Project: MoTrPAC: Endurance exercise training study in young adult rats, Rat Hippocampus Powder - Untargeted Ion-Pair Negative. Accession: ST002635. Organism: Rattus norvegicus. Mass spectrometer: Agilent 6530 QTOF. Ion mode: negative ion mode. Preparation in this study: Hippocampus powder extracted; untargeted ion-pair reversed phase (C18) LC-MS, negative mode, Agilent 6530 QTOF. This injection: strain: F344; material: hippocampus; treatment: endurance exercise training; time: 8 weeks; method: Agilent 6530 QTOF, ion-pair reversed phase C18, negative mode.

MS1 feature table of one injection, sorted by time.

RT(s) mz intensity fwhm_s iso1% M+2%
971 413.267 3.8e3 5 27 -
971 670.464 3.6e3 6 47 -
971 527.258 2.3e3 8 - -
971 755.516 2.2e3 7 38 -
971 463.161 1.9e3 5 - -
971 889.585 1.6e3 12 - -
971 720.478 1.3e3 6 - -
971 752.473 1.3e3 5 - -
972 451.204 3.6e3 6 24 -
972 667.489 3.5e3 6 41 -
972 530.232 3.0e3 8 23 -
972 956.581 1.8e3 11 - -
972 533.206 1.6e3 9 - -
972 717.507 1.5e3 5 - -
972 953.603 1.3e3 8 - -
972 536.182 1.3e3 8 - -
972 618.186 1.0e3 6 - -
973 912.553 1.9e3 10 55 -
973 909.577 1.7e3 6 54 -
973 711.489 1.5e3 8 - -
973 1004.639 1.4e3 6 47 -
973 641.473 1.4e3 8 - -
973 889.724 1.4e3 5 79 -
974 611.544 2.2e3 8 52 -
974 960.610 2.0e3 4 47 -
974 868.547 1.3e3 7 - -
974 615.211 1.2e3 9 - -
974 958.634 1.2e3 7 - -
974 612.235 1.1e3 9 - -
974 870.573 1.1e3 8 - -
974 1001.658 1.1e3 5 - -
975 913.608 2.4e3 5 - -
975 916.586 1.6e3 9 60 -
976 869.580 2.5e3 8 - -
976 872.559 1.5e3 9 59 -
977 634.270 4.2e3 8 29 -
977 719.247 3.2e3 7 40 -
977 804.225 3.2e3 8 31 -
977 889.202 2.3e3 8 33 -
977 974.181 2.1e3 8 36 -
977 1059.158 2.0e3 8 33 -
978 546.317 2.2e3 7 32 -
978 1144.134 1.8e3 8 - -
978 825.561 1.5e3 4 56 -
979 828.526 1.1e3 8 - -
980 822.610 3.0e3 56 - -
980 231.944 1.6e3 12 - -
980 891.539 1.1e3 15 - -
982 492.320 1.8e3 13 - -
982 898.508 1.3e3 22 - -
982 490.334 1.2e3 12 - -
982 825.581 1.1e3 6 - -
982 405.269 9.8e2 8 - -
983 569.356 1.5e3 10 - -
983 795.545 1.3e3 13 - -
984 444.316 1.6e3 8 - -
984 877.553 1.4e3 11 - -
984 443.248 1.4e3 10 - -
985 1049.013 1.4e3 8 105 -
985 1077.140 1.2e3 21 - -
985 826.489 1.1e3 14 - -
986 1122.996 1.7e3 28 27 -
986 913.576 1.2e3 11 - -
986 396.146 1.2e3 17 - -
986 878.507 9.9e2 28 - -
987 889.521 2.0e3 17 - -
987 467.287 1.4e3 12 - -
988 307.264 1.7e3 10 - -
988 914.588 1.2e3 5 - -
989 495.139 1.1e3 11 - -
990 861.504 3.2e3 5 47 -
990 269.249 1.8e3 5 - -
990 888.564 1.1e3 16 - -
990 354.224 1.0e3 7 - -
992 486.877 2.3e3 39 - -
992 1158.992 1.4e3 9 - -
992 351.250 1.0e3 8 - -
993 1157.989 2.2e3 8 75 -
993 1094.016 1.8e3 10 111 -
993 937.577 1.1e3 8 - -
993 880.509 1.1e3 11 59 -
993 866.589 1.1e3 18 - -
993 1040.214 1.0e3 5 - -
994 1083.024 3.6e3 11 117 -
994 1115.500 3.5e3 8 121 -
996 748.486 1.2e3 12 - -
997 826.488 1.2e3 11 - -
997 810.492 1.1e3 48 - -
998 459.328 1.7e3 7 - -
999 878.558 1.4e3 34 - -
999 835.519 1.2e3 16 - -
1000 904.561 1.4e3 20 - -
1001 830.519 1.0e3 25 - -
1002 794.584 2.2e3 15 - -
1002 312.172 1.4e3 26 - -
1002 774.584 1.3e3 6 - -
1002 836.511 1.1e3 22 - -
1003 820.598 1.5e3 15 - -
1003 889.548 1.2e3 13 - -
1003 917.593 1.1e3 9 - -
1004 418.325 1.4e3 8 - -
1004 935.554 1.3e3 23 - -
1004 852.501 1.2e3 38 42 -
1005 544.280 2.4e3 35 57 23
1006 417.324 2.8e3 8 - -
1007 908.541 1.1e3 30 - -
1008 415.324 1.6e3 9 - -
1009 458.331 1.7e3 7 39 -
1010 762.537 1.3e3 16 - -
1010 933.542 1.1e3 52 - -
1011 669.448 1.2e3 17 - -
1012 762.561 1.5e3 9 - -
1012 1073.009 1.1e3 7 62 -
1014 794.551 3.8e3 13 - -
1014 1083.025 1.7e3 14 127 -
1014 590.393 9.9e2 24 - -
1014 849.596 9.8e2 5 - -
1015 846.539 1.1e3 32 - -
1016 484.277 1.9e3 9 47 -
1016 1054.231 1.6e3 7 - -
1016 762.585 1.4e3 24 - -
1016 1094.014 1.3e3 3 - -
1017 1018.012 3.1e3 8 102 -
1017 901.588 1.3e3 29 - -
1017 903.468 1.3e3 8 150 -
1017 610.408 1.2e3 6 - -
1017 702.598 1.1e3 10 - -
1017 871.580 1.1e3 13 - -
1017 917.547 1.0e3 14 - -
1018 820.592 1.8e3 14 - -
1018 850.532 1.2e3 29 - -
1018 613.383 1.2e3 11 - -
1018 231.942 1.2e3 4 - -
1018 1060.500 1.2e3 10 92 -
1018 934.525 1.1e3 15 - -
1018 859.523 1.0e3 16 - -
1019 959.624 1.2e3 36 - -
1020 1013.862 2.1e3 16 - -
1020 835.526 1.4e3 12 74 -
1021 359.295 3.0e3 7 - -
1021 614.252 2.2e3 10 - -
1021 734.507 1.9e3 9 - -
1021 611.279 1.8e3 8 - -
1021 977.774 1.6e3 6 62 -
1021 429.254 1.4e3 8 - -
1021 511.257 1.2e3 9 - -
1021 776.587 1.2e3 22 - -
1021 696.254 1.1e3 11 - -
1021 410.163 1.1e3 23 - -
1021 960.615 1.1e3 6 - -
1022 453.220 4.9e3 11 34 -
1022 1029.875 4.2e3 14 73 43
1022 895.772 4.0e3 6 51 -
1022 425.276 3.7e3 13 41 33
1022 535.223 3.4e3 8 41 -
1022 652.504 2.8e3 7 52 32
1022 756.500 2.7e3 8 45 -
1022 617.225 2.7e3 7 - -
1022 753.524 2.6e3 6 39 -
1022 431.227 1.7e3 11 - -
1022 699.230 1.7e3 8 - -
1022 620.200 1.7e3 8 - -
1022 538.199 1.5e3 14 - -
1022 838.511 1.1e3 5 - -
1022 759.475 9.9e2 8 - -
1023 1011.858 5.2e3 10 63 -
1023 649.527 4.1e3 7 55 27
1023 529.274 4.0e3 10 40 -
1023 613.560 3.9e3 10 48 -
1023 428.251 2.8e3 12 - -
1023 465.176 2.3e3 9 - -
1023 794.584 2.0e3 7 - -
1023 510.255 2.0e3 21 - -
1023 873.778 1.8e3 5 79 -
1023 820.609 1.5e3 13 - -
1023 841.478 1.2e3 7 - -
1023 462.202 1.1e3 7 - -
1023 1042.843 1.0e3 13 98 -
1024 507.280 2.2e3 10 - -
1024 889.522 1.3e3 23 - -
1024 760.580 1.1e3 5 - -
1024 735.509 1.1e3 11 - -
1025 957.474 1.9e3 11 113 -
1025 255.233 1.8e3 13 - -
1025 1014.860 1.3e3 7 - -
1025 940.598 1.0e3 25 - -
1025 834.649 1.0e3 34 - -
1025 513.230 9.9e2 15 - -
1026 937.478 1.7e3 11 127 -
1026 959.467 1.7e3 11 - -
1026 1069.597 1.3e3 8 123 -
1027 426.278 1.4e3 13 - -
1028 947.969 2.1e3 9 114 -
1028 615.536 1.7e3 7 49 -
1028 977.911 1.4e3 9 81 -
1028 572.314 1.3e3 13 - -
1028 863.585 1.2e3 8 - -
1028 1115.521 1.2e3 12 176 -
1029 391.284 2.4e3 8 - -
1029 958.965 2.1e3 10 - -
